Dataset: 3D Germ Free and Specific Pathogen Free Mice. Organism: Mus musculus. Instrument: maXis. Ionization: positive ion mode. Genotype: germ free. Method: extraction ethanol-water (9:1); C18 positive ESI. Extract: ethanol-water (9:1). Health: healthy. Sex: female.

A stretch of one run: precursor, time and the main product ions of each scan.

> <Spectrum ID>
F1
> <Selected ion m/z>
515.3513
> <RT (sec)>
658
|peak_mz|relative abundance|
|:-:|:-:|
|123.041|12|
|162.016|12|
|174.137|11|
|283.258|15|
|283.284|13|
|308.797|11|
|347.160|13|
|469.391|11|
|473.273|12|
|515.355|100|

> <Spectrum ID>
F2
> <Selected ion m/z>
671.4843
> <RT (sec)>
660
|peak_mz|relative abundance|
|:-:|:-:|
|179.036|11|
|206.905|12|
|333.017|12|
|333.202|39|
|340.301|12|
|352.271|13|
|389.227|22|
|654.509|13|
|669.935|23|
|671.486|100|

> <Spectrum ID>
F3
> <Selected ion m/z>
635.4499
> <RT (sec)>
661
|peak_mz|relative abundance|
|:-:|:-:|
|409.184|4|
|482.545|5|
|483.529|5|
|521.305|13|
|522.304|9|
|523.323|15|
|524.332|10|
|633.437|36|
|633.814|4|
|635.448|100|

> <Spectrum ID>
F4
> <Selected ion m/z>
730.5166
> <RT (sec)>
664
|peak_mz|relative abundance|
|:-:|:-:|
|216.922|15|
|233.169|16|
|235.158|13|
|251.135|14|
|261.178|13|
|264.184|23|
|553.385|21|
|727.460|23|
|728.500|30|
|730.518|100|

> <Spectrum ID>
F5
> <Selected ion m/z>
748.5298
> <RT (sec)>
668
|peak_mz|relative abundance|
|:-:|:-:|
|235.171|7|
|424.341|9|
|442.276|10|
|554.415|9|
|666.535|13|
|688.506|30|
|689.522|12|
|711.362|8|
|745.537|15|
|748.531|100|

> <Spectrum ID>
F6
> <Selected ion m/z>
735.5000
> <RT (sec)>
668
|peak_mz|relative abundance|
|:-:|:-:|
|184.075|49|
|239.091|33|
|258.108|16|
|623.380|17|
|673.475|16|
|731.533|16|
|733.492|65|
|733.552|23|
|733.993|23|
|735.498|100|

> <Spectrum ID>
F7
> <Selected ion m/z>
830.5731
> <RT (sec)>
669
|peak_mz|relative abundance|
|:-:|:-:|
|87.046|15|
|114.911|12|
|229.136|12|
|330.129|12|
|332.148|13|
|335.161|15|
|369.169|13|
|430.949|12|
|771.564|12|
|830.575|100|

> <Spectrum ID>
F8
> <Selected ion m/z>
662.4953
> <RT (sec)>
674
|peak_mz|relative abundance|
|:-:|:-:|
|81.066|13|
|264.085|14|
|282.318|15|
|284.809|14|
|288.247|14|
|371.173|13|
|550.371|27|
|659.532|17|
|660.494|15|
|662.500|100|

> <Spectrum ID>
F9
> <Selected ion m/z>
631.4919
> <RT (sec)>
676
|peak_mz|relative abundance|
|:-:|:-:|
|81.073|25|
|82.077|27|
|125.105|25|
|133.120|25|
|226.951|23|
|319.230|31|
|586.421|23|
|628.957|29|
|629.477|100|
|631.489|92|

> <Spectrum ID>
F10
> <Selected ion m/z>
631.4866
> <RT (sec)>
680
|peak_mz|relative abundance|
|:-:|:-:|
|121.114|9|
|214.081|10|
|228.915|8|
|273.000|9|
|291.197|10|
|322.252|9|
|375.248|9|
|483.354|8|
|629.470|100|
|631.489|43|

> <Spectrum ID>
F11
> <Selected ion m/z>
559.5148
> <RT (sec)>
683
|peak_mz|relative abundance|
|:-:|:-:|
|157.117|16|
|176.064|14|
|216.924|14|
|242.842|14|
|355.248|16|
|426.792|14|
|464.420|14|
|557.455|20|
|557.499|18|
|559.516|100|

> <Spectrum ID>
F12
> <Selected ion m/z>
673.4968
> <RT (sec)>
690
|peak_mz|relative abundance|
|:-:|:-:|
|205.016|16|
|333.209|14|
|341.300|16|
|350.720|15|
|363.294|13|
|389.225|30|
|526.018|16|
|600.431|13|
|671.472|13|
|673.498|100|

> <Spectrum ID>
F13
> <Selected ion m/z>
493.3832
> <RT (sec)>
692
|peak_mz|relative abundance|
|:-:|:-:|
|80.953|11|
|135.005|13|
|184.976|12|
|254.976|12|
|269.137|34|
|307.968|11|
|309.109|11|
|381.257|81|
|382.263|22|
|493.384|100|

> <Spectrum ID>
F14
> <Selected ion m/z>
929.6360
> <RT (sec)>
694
|peak_mz|relative abundance|
|:-:|:-:|
|115.113|20|
|117.096|21|
|146.094|17|
|200.124|18|
|232.241|17|
|258.168|21|
|629.459|32|
|844.066|21|
|869.615|29|
|929.631|100|

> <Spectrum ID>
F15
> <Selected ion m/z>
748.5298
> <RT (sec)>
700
|peak_mz|relative abundance|
|:-:|:-:|
|226.953|15|
|620.370|16|
|663.470|18|
|688.513|28|
|689.513|16|
|689.565|16|
|742.498|14|
|744.536|16|
|745.527|22|
|748.527|100|

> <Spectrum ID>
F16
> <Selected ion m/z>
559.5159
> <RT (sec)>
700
|peak_mz|relative abundance|
|:-:|:-:|
|100.076|14|
|113.077|14|
|145.099|16|
|196.868|20|
|216.922|20|
|226.954|21|
|278.908|14|
|306.895|14|
|309.893|14|
|559.515|100|

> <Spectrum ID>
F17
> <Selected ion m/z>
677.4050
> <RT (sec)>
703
|peak_mz|relative abundance|
|:-:|:-:|
|172.062|14|
|200.859|13|
|272.160|13|
|281.286|16|
|423.119|14|
|482.383|20|
|673.500|33|
|674.500|24|
|675.525|32|
|677.405|100|

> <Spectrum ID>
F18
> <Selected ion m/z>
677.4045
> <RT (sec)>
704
|peak_mz|relative abundance|
|:-:|:-:|
|192.105|16|
|371.160|15|
|551.319|26|
|596.380|20|
|616.503|16|
|618.534|15|
|619.527|17|
|673.496|26|
|674.487|32|
|677.404|100|

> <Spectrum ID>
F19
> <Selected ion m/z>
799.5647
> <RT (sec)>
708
|peak_mz|relative abundance|
|:-:|:-:|
|184.079|40|
|200.125|24|
|216.922|17|
|243.946|16|
|549.104|16|
|631.482|16|
|663.462|16|
|671.520|16|
|743.382|16|
|799.570|100|

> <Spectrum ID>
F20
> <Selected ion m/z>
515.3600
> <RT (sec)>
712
|peak_mz|relative abundance|
|:-:|:-:|
|105.074|16|
|163.001|14|
|226.949|16|
|284.821|13|
|303.176|13|
|312.179|12|
|343.244|12|
|416.801|13|
|427.797|13|
|515.356|100|

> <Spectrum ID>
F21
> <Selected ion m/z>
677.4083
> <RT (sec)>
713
|peak_mz|relative abundance|
|:-:|:-:|
|341.107|15|
|343.210|16|
|351.218|17|
|495.257|21|
|505.241|16|
|631.397|25|
|663.445|21|
|673.513|17|
|675.504|40|
|677.411|100|

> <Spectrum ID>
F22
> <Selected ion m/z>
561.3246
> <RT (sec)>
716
|peak_mz|relative abundance|
|:-:|:-:|
|147.002|9|
|183.068|9|
|282.272|9|
|377.269|11|
|457.269|10|
|495.444|11|
|515.321|13|
|559.379|62|
|559.511|22|
|561.326|100|

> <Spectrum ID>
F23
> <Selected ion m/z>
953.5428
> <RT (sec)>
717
|peak_mz|relative abundance|
|:-:|:-:|
|563.226|100|
|564.227|25|
|619.292|34|
|620.313|23|
|675.341|19|
|675.368|20|
|676.354|22|
|731.415|31|
|732.415|22|
|950.619|21|

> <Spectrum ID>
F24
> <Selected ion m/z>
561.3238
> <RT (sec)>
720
|peak_mz|relative abundance|
|:-:|:-:|
|121.068|15|
|171.143|19|
|193.154|14|
|280.960|14|
|381.174|14|
|513.344|15|
|516.303|15|
|559.380|49|
|559.523|15|
|561.321|100|

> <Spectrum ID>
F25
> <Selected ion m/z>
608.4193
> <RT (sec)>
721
|peak_mz|relative abundance|
|:-:|:-:|
|135.009|4|
|199.024|5|
|211.107|4|
|230.986|5|
|313.330|5|
|437.236|4|
|575.728|5|
|605.402|11|
|606.501|5|
|608.417|100|

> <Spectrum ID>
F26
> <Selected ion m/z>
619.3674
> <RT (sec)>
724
|peak_mz|relative abundance|
|:-:|:-:|
|194.122|15|
|218.925|13|
|268.823|12|
|337.210|13|
|354.986|11|
|405.300|11|
|434.071|13|
|464.527|13|
|617.526|11|
|619.362|100|

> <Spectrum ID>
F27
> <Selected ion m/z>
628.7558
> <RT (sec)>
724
|peak_mz|relative abundance|
|:-:|:-:|
|186.128|41|
|190.904|40|
|226.073|50|
|264.182|38|
|315.205|40|
|387.186|37|
|502.736|38|
|530.370|72|
|586.441|100|
|587.522|43|

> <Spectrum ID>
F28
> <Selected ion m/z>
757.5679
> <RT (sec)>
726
|peak_mz|relative abundance|
|:-:|:-:|
|87.046|18|
|184.077|31|
|218.922|20|
|299.169|18|
|362.175|17|
|400.257|20|
|645.448|17|
|650.460|17|
|755.454|20|
|757.570|100|

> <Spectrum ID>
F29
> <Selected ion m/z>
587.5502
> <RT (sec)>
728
|peak_mz|relative abundance|
|:-:|:-:|
|80.950|11|
|165.095|11|
|200.782|11|
|216.934|17|
|216.965|11|
|356.189|12|
|357.185|13|
|487.319|15|
|521.032|11|
|587.549|100|

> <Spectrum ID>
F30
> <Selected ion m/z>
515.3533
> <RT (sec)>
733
|peak_mz|relative abundance|
|:-:|:-:|
|81.071|15|
|158.966|15|
|161.031|15|
|227.165|14|
|258.133|16|
|304.984|16|
|373.160|14|
|408.789|15|
|512.422|15|
|515.352|100|
